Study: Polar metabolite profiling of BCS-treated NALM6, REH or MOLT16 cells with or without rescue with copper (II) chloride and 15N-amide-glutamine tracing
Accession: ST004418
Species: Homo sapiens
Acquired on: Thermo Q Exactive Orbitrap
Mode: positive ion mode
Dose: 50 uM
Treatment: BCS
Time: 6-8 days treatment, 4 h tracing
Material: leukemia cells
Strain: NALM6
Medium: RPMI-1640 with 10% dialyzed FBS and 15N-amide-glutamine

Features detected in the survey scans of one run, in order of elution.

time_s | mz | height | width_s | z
106 | 638.569 | 1.3e5 | 15 | -
106 | 80.502 | 1.3e5 | 12 | -
106 | 79.840 | 1.3e5 | 6 | -
106 | 167.034 | 1.3e5 | 16 | -
106 | 92.732 | 1.2e5 | 7 | -
106 | 92.508 | 1.2e5 | 9 | -
106 | 87.061 | 1.1e5 | 12 | -
106 | 83.617 | 1.0e5 | 9 | -
106 | 86.727 | 9.5e4 | 10 | -
108 | 838.621 | 7.6e5 | 22 | 1
108 | 792.549 | 6.8e5 | 32 | 1
108 | 81.394 | 6.5e5 | 28 | -
108 | 818.601 | 5.7e5 | 22 | 1
108 | 717.557 | 5.3e5 | 32 | -
108 | 680.474 | 5.2e5 | 16 | -
108 | 754.530 | 4.5e5 | 26 | 1
108 | 352.319 | 4.4e5 | 26 | -
108 | 87.063 | 4.4e5 | 17 | -
108 | 742.571 | 3.9e5 | 20 | -
108 | 89.953 | 3.6e5 | 15 | -
108 | 338.340 | 3.5e5 | 38 | -
108 | 457.303 | 3.4e5 | 28 | -
108 | 87.175 | 2.8e5 | 23 | -
108 | 84.396 | 2.6e5 | 22 | -
108 | 466.174 | 2.5e5 | 19 | -
108 | 824.648 | 2.5e5 | 15 | -
108 | 730.569 | 2.3e5 | 32 | -
108 | 816.584 | 2.2e5 | 17 | -
108 | 520.509 | 2.2e5 | 19 | -
108 | 84.731 | 1.9e5 | 22 | -
108 | 87.398 | 1.9e5 | 40 | -
108 | 864.637 | 1.8e5 | 18 | -
108 | 89.840 | 1.8e5 | 25 | -
108 | 425.010 | 1.7e5 | 9 | -
108 | 82.951 | 1.5e5 | 35 | -
108 | 85.285 | 1.4e5 | 16 | -
108 | 85.170 | 9.5e4 | 10 | -
109 | 820.616 | 5.7e5 | 23 | 1
109 | 84.507 | 3.8e5 | 10 | -
109 | 719.537 | 3.8e5 | 40 | -
109 | 681.519 | 3.5e5 | 23 | -
109 | 78.174 | 3.5e5 | 7 | -
109 | 779.571 | 2.6e5 | 38 | -
109 | 740.555 | 2.3e5 | 28 | -
109 | 717.522 | 2.2e5 | 10 | -
109 | 729.522 | 2.0e5 | 16 | -
109 | 759.215 | 1.9e5 | 13 | -
109 | 125.000 | 1.8e5 | 31 | -
109 | 449.148 | 1.6e5 | 7 | -
109 | 693.556 | 1.5e5 | 19 | -
109 | 84.283 | 1.5e5 | 20 | -
109 | 712.522 | 1.4e5 | 12 | -
109 | 863.626 | 1.4e5 | 26 | -
109 | 692.518 | 1.0e5 | 9 | -
110 | 406.998 | 3.0e5 | 16 | -
110 | 150.027 | 3.0e5 | 37 | -
110 | 420.317 | 2.6e5 | 22 | -
110 | 312.325 | 2.5e5 | 22 | -
110 | 237.112 | 2.2e5 | 13 | -
110 | 870.989 | 1.9e5 | 23 | -
110 | 342.189 | 1.9e5 | 7 | -
110 | 512.416 | 1.8e5 | 23 | -
110 | 86.950 | 1.8e5 | 32 | -
110 | 714.538 | 1.0e5 | 12 | -
112 | 329.004 | 4.6e5 | 20 | -
112 | 704.518 | 4.2e5 | 28 | 1
112 | 360.179 | 4.1e5 | 26 | -
112 | 336.325 | 3.8e5 | 17 | -
112 | 352.158 | 3.8e5 | 13 | -
112 | 530.288 | 3.1e5 | 16 | -
112 | 708.540 | 2.9e5 | 17 | -
112 | 354.335 | 2.4e5 | 17 | -
112 | 798.626 | 2.3e5 | 32 | -
112 | 401.340 | 2.3e5 | 20 | -
112 | 732.578 | 2.3e5 | 22 | -
112 | 666.432 | 2.1e5 | 19 | -
112 | 344.156 | 2.0e5 | 22 | -
112 | 424.362 | 2.0e5 | 17 | -
112 | 576.409 | 1.8e5 | 19 | -
112 | 392.253 | 1.8e5 | 10 | -
112 | 824.611 | 1.7e5 | 29 | -
112 | 743.574 | 1.6e5 | 23 | -
112 | 353.323 | 1.4e5 | 13 | -
112 | 488.358 | 1.4e5 | 9 | -
112 | 265.179 | 1.3e5 | 28 | -
112 | 708.484 | 1.2e5 | 10 | -
113 | 184.074 | 7.5e5 | 29 | -
113 | 689.553 | 4.2e5 | 28 | 1
113 | 728.519 | 4.0e5 | 17 | -
113 | 764.551 | 3.4e5 | 29 | 1
113 | 295.189 | 3.1e5 | 15 | -
113 | 716.519 | 3.1e5 | 34 | -
113 | 209.117 | 2.8e5 | 15 | -
113 | 862.622 | 2.7e5 | 26 | -
113 | 738.540 | 2.6e5 | 26 | -
113 | 184.070 | 2.4e5 | 32 | -
113 | 370.278 | 2.1e5 | 15 | -
113 | 782.593 | 2.1e5 | 44 | -
113 | 308.278 | 1.8e5 | 25 | -
113 | 818.635 | 1.8e5 | 12 | -
113 | 650.437 | 1.8e5 | 19 | -
113 | 299.160 | 1.7e5 | 16 | -
113 | 664.526 | 1.7e5 | 25 | -
113 | 532.385 | 1.7e5 | 22 | -
113 | 421.317 | 1.7e5 | 28 | -
113 | 678.500 | 1.6e5 | 23 | -
113 | 277.199 | 1.5e5 | 12 | -
113 | 267.194 | 1.5e5 | 26 | -
113 | 600.468 | 1.4e5 | 13 | -
113 | 620.433 | 1.4e5 | 23 | -
113 | 556.439 | 1.4e5 | 16 | -
113 | 277.179 | 1.3e5 | 12 | -
113 | 275.112 | 1.2e5 | 7 | -
113 | 322.294 | 1.2e5 | 18 | -
113 | 82.955 | 1.1e5 | 16 | -
115 | 813.678 | 6.5e5 | 56 | 1
115 | 772.614 | 5.2e5 | 23 | -
115 | 327.006 | 4.1e5 | 20 | -
115 | 78.174 | 4.0e5 | 6 | -
115 | 441.125 | 3.8e5 | 23 | -
115 | 811.663 | 3.4e5 | 40 | -
115 | 475.012 | 3.3e5 | 26 | -
115 | 384.294 | 3.3e5 | 13 | -
115 | 291.252 | 2.1e5 | 16 | -
115 | 449.349 | 2.0e5 | 6 | -
115 | 257.184 | 1.8e5 | 20 | -
115 | 369.236 | 1.6e5 | 16 | -
115 | 293.174 | 1.6e5 | 34 | -
115 | 368.263 | 1.6e5 | 10 | -
115 | 380.335 | 1.5e5 | 12 | -
115 | 81.729 | 1.3e5 | 34 | -
115 | 237.184 | 1.3e5 | 16 | -
115 | 393.258 | 1.3e5 | 9 | -
115 | 378.967 | 1.2e5 | 13 | -
115 | 214.090 | 1.2e5 | 13 | -
115 | 281.173 | 1.1e5 | 15 | -
115 | 313.320 | 1.1e5 | 10 | -
115 | 761.652 | 9.3e4 | 12 | -
116 | 343.152 | 7.0e5 | 19 | -
116 | 118.065 | 6.8e5 | 26 | -
116 | 105.033 | 4.6e5 | 28 | -
116 | 475.087 | 4.1e5 | 23 | -
116 | 721.588 | 3.5e5 | 32 | -
116 | 692.553 | 3.0e5 | 29 | -
116 | 221.117 | 2.6e5 | 15 | -
116 | 255.122 | 2.6e5 | 15 | -
116 | 343.186 | 2.4e5 | 22 | -
116 | 362.758 | 2.2e5 | 20 | -
116 | 785.646 | 2.0e5 | 37 | -
116 | 485.358 | 2.0e5 | 19 | -
116 | 193.122 | 2.0e5 | 35 | -
116 | 195.138 | 2.0e5 | 43 | -
116 | 269.210 | 1.9e5 | 22 | -
116 | 501.115 | 1.8e5 | 18 | -
116 | 313.142 | 1.8e5 | 34 | -
116 | 205.159 | 1.8e5 | 29 | -
116 | 288.252 | 1.7e5 | 29 | -
116 | 239.164 | 1.7e5 | 10 | -
116 | 251.200 | 1.7e5 | 23 | -
116 | 115.075 | 1.7e5 | 12 | -
116 | 272.221 | 1.7e5 | 32 | -
116 | 101.060 | 1.6e5 | 28 | -
116 | 453.368 | 1.5e5 | 20 | -
116 | 77.038 | 1.3e5 | 18 | -
116 | 749.614 | 1.2e5 | 19 | -
116 | 331.001 | 1.1e5 | 15 | -
116 | 253.179 | 1.1e5 | 13 | -
116 | 741.558 | 1.0e5 | 7 | -
118 | 675.537 | 4.0e5 | 26 | 1
118 | 572.333 | 3.1e5 | 22 | -
118 | 369.350 | 2.5e5 | 19 | -
118 | 476.004 | 2.4e5 | 26 | -
118 | 269.137 | 2.2e5 | 18 | -
118 | 731.602 | 2.1e5 | 37 | -
118 | 373.174 | 1.6e5 | 34 | -
118 | 181.122 | 1.4e5 | 37 | -
118 | 123.117 | 1.3e5 | 16 | -
118 | 717.587 | 1.2e5 | 15 | -
118 | 249.184 | 1.1e5 | 7 | -
118 | 297.133 | 9.9e4 | 10 | -
119 | 309.226 | 4.3e5 | 23 | -
119 | 255.158 | 2.1e5 | 19 | -
119 | 205.086 | 1.5e5 | 40 | -
119 | 294.226 | 1.4e5 | 13 | -
119 | 247.087 | 1.2e5 | 142 | -
119 | 185.117 | 1.0e5 | 26 | -
121 | 522.356 | 5.6e5 | 20 | 1
121 | 544.341 | 2.7e5 | 20 | -
121 | 192.138 | 1.9e5 | 25 | -
121 | 225.148 | 1.5e5 | 16 | -
121 | 502.293 | 1.4e5 | 15 | -
122 | 112.087 | 3.9e5 | 10 | -
122 | 378.986 | 2.4e5 | 23 | -
122 | 193.159 | 2.2e5 | 31 | -
124 | 264.078 | 8.0e5 | 22 | 1
124 | 98.071 | 7.5e5 | 7 | -
124 | 153.113 | 3.2e5 | 9 | -
124 | 357.086 | 2.0e5 | 31 | -
124 | 352.131 | 1.8e5 | 15 | -
124 | 138.103 | 1.6e5 | 34 | -
